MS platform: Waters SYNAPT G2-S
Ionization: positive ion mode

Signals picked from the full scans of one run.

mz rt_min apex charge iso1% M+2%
1021.821 14.47 6.3e3 - - -
1191.788 14.47 6.1e3 - - -
1191.455 14.47 5.8e3 2 92 -
1100.268 14.47 5.7e3 - - -
1021.178 14.47 5.6e3 2 196 -
1100.347 14.47 5.3e3 - - -
793.580 14.47 4.9e3 - - -
1191.375 14.47 4.9e3 3 162 -
1021.962 14.47 4.4e3 - - -
894.344 14.47 4.4e3 1 66 -
893.026 14.47 4.3e3 - - -
840.561 14.47 4.0e3 - - -
1100.426 14.47 4.0e3 - - -
892.718 14.47 3.8e3 - - -
1191.878 14.47 3.8e3 - - -
953.103 14.47 2.7e3 - - -
1022.037 14.47 2.2e3 - - -
98.961 14.53 4.5e4 - - -
139.987 14.53 2.4e4 - - -
100.956 14.53 1.6e4 - - -
141.983 14.53 8.9e3 - - -
893.719 14.53 8.9e3 2 96 -
794.746 14.53 7.1e3 - - -
953.161 14.53 5.6e3 - - -
795.033 14.53 4.7e3 - - -
895.784 14.53 4.1e3 - - -
841.688 14.53 3.5e3 - - -
843.564 14.53 3.3e3 - - -
843.675 14.53 3.3e3 - - -
952.171 14.53 2.8e3 - - -
895.403 14.53 2.7e3 - - -
895.596 14.53 2.5e3 - - -
895.719 14.53 2.4e3 - - -
794.858 14.57 7.6e3 - - -
752.921 14.57 6.6e3 - - -
840.324 14.57 5.8e3 - - -
793.862 14.57 5.5e3 - - -
841.146 14.57 5.5e3 - - -
841.512 14.57 4.8e3 - - -
892.907 14.57 3.8e3 - - -
843.614 14.57 3.5e3 - - -
550.332 14.57 2.7e3 - - -
892.963 14.57 2.7e3 2 83 -
896.663 14.57 2.4e3 - - -
792.358 14.57 2.4e3 - - -
840.678 14.57 2.2e3 - - -
841.441 14.61 1.8e4 - - -
893.908 14.61 1.7e4 1 12 -
841.382 14.61 1.6e4 - - -
841.324 14.61 1.4e4 - - -
894.094 14.61 1.3e4 - - -
841.265 14.61 1.2e4 - - -
841.560 14.61 1.0e4 - - -
794.638 14.61 9.9e3 - - -
841.207 14.61 9.2e3 1 30 -
794.582 14.61 9.2e3 3 94 -
794.694 14.61 8.9e3 - - -
841.618 14.61 8.4e3 - - -
794.754 14.61 7.7e3 - - -
752.974 14.61 7.6e3 - - -
793.637 14.61 7.0e3 - - -
840.440 14.61 6.8e3 - - -
752.025 14.61 6.6e3 - - -
840.205 14.61 6.4e3 - - -
752.818 14.61 6.3e3 - - -
894.280 14.61 6.1e3 - - -
753.083 14.61 6.1e3 - - -
753.025 14.61 5.9e3 - - -
793.697 14.61 5.8e3 - - -
793.807 14.61 5.5e3 - - -
794.473 14.61 5.2e3 3 228 -
752.080 14.61 5.2e3 - - -
841.795 14.61 5.0e3 - - -
841.737 14.61 4.9e3 - - -
841.088 14.61 4.4e3 - - -
840.501 14.61 4.3e3 - - -
794.973 14.61 4.2e3 - - -
751.917 14.61 3.9e3 - - -
1021.891 14.61 3.6e3 - - -
1191.294 14.61 3.5e3 - - -
793.972 14.61 3.3e3 - - -
751.868 14.61 3.3e3 - - -
621.330 14.61 3.1e3 - - -
894.532 14.61 3.0e3 - - -
840.730 14.61 2.9e3 - - -
840.147 14.61 2.8e3 - - -
840.618 14.61 2.7e3 - - -
895.659 14.61 2.4e3 - - -
1021.319 14.64 7.7e3 - - -
793.753 14.64 6.5e3 - - -
841.677 14.64 6.1e3 - - -
752.868 14.64 5.3e3 - - -
893.590 14.64 4.5e3 - - -
892.782 14.64 3.5e3 - - -
840.263 14.64 3.4e3 - - -
715.278 14.64 3.3e3 - - -
753.134 14.64 3.3e3 - - -
753.183 14.64 3.2e3 - - -
752.133 14.64 3.1e3 - - -
794.527 14.68 4.9e3 3 176 -
